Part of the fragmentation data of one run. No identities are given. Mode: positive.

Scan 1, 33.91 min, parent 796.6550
n M/Z RA
1 133.0796 40
2 227.2059 40
3 261.1448 29
4 299.7285 27
5 311.3213 35
6 313.1988 26
7 341.3437 52
8 448.2841 32
9 465.3729 28
10 563.3566 26
11 575.4188 31
12 598.4222 31
13 780.6429 39
14 796.6486 999

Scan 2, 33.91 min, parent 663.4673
n M/Z RA
1 109.0645 188
2 295.1903 198
3 301.2745 221
4 341.3422 261
5 377.3872 194
6 383.1358 999
7 384.1390 224
8 439.1968 198
9 496.2680 194
10 505.3321 214
11 607.3923 666
12 608.4603 194
13 661.4673 851
14 661.6387 211

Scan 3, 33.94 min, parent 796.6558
n M/Z RA
1 291.2057 28
2 303.8805 22
3 341.3497 29
4 367.4424 23
5 373.3001 30
6 399.4823 23
7 457.4221 32
8 496.3423 28
9 512.3701 29
10 597.4012 47
11 621.3961 32
12 779.6144 32
13 790.3343 22
14 796.6452 999

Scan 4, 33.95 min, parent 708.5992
n M/Z RA
1 109.1088 36
2 123.1132 23
3 383.1389 22
4 439.2221 53
5 509.3677 60
6 568.4658 20
7 608.3912 19
8 663.4449 49
9 664.4515 31
10 691.5607 37
11 692.5737 20
12 705.4910 37
13 706.5414 37
14 708.5940 999

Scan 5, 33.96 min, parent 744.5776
n M/Z RA
1 341.3532 19
2 411.3470 26
3 543.4066 24
4 544.3809 24
5 547.3291 20
6 617.4108 26
7 727.5665 23
8 728.5546 18
9 729.5506 26
10 741.6113 60
11 742.5897 30
12 742.7787 19
13 743.0112 25
14 744.5688 999

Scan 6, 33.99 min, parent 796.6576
n M/Z RA
1 133.0879 392
2 299.3069 383
3 312.3354 392
4 338.2315 482
5 351.2582 945
6 359.2642 686
7 369.3702 999
8 371.3641 428
9 405.3126 535
10 412.2950 597
11 439.3427 401
12 495.3135 419
13 507.3529 615
14 737.0043 428

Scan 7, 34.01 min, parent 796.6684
n M/Z RA
1 95.0851 960
2 117.0900 999
3 123.1150 406
4 291.2187 398
5 309.2801 320
6 331.3233 320
7 341.3375 625
8 359.7924 312
9 363.3111 312
10 419.4934 336
11 483.3510 312
12 484.3525 320
13 695.8978 328
14 779.6210 570

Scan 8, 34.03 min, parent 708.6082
n M/Z RA
1 109.0985 822
2 283.2514 437
3 285.2582 390
4 311.3272 971
5 327.0904 493
6 359.2628 339
7 369.3765 520
8 429.2727 372
9 439.2286 358
10 509.3702 679
11 523.3870 446
12 691.5632 632
13 692.5917 311
14 706.5798 999

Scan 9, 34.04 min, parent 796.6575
n M/Z RA
1 99.0787 23
2 109.0967 27
3 111.1395 23
4 124.1200 24
5 267.2645 22
6 283.2924 22
7 328.7425 23
8 341.3416 22
9 360.3677 22
10 441.9283 27
11 543.3754 22
12 563.3342 21
13 780.6105 28
14 796.6483 999

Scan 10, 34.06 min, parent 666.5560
n M/Z RA
1 283.1530 141
2 289.2306 275
3 290.2375 178
4 311.2964 238
5 320.2250 146
6 332.2238 154
7 349.2482 201
8 465.3524 272
9 473.4436 173
10 486.6820 154
11 651.4553 146
12 657.4792 180
13 663.4660 455
14 664.5401 999

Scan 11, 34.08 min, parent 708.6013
n M/Z RA
1 109.0961 47
2 130.1549 17
3 227.2003 15
4 359.2766 24
5 369.3770 23
6 439.1952 12
7 509.3527 27
8 510.3770 13
9 663.4502 19
10 691.5582 26
11 704.6817 13
12 705.5303 23
13 706.5224 31
14 708.5959 999

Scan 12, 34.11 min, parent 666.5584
n M/Z RA
1 145.1196 845
2 289.2368 999
3 290.2433 196
4 311.2795 100
5 361.2921 333
6 407.3051 137
7 433.3471 157
8 466.3360 116
9 507.3947 97
10 649.5341 230
11 650.5475 181
12 663.4680 354
13 664.5685 543
14 666.5677 300

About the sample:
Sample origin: Streptomyces
Instrument: micrOTOF-Q II
Preparation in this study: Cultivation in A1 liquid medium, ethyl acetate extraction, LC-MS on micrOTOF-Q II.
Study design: Marine bacteria isolated from Brazilian waters were grown in A1 liquid medium and extracted with ethyl acetate. The design compares different isolates against a medium-only control.
Extract: ethyl acetate
Strain: BRB-033
Method: micrOTOF-Q II
Medium: A1 liquid medium
Material: bacterial culture extract
Title: Marine Bacteria from Sao / Brazil
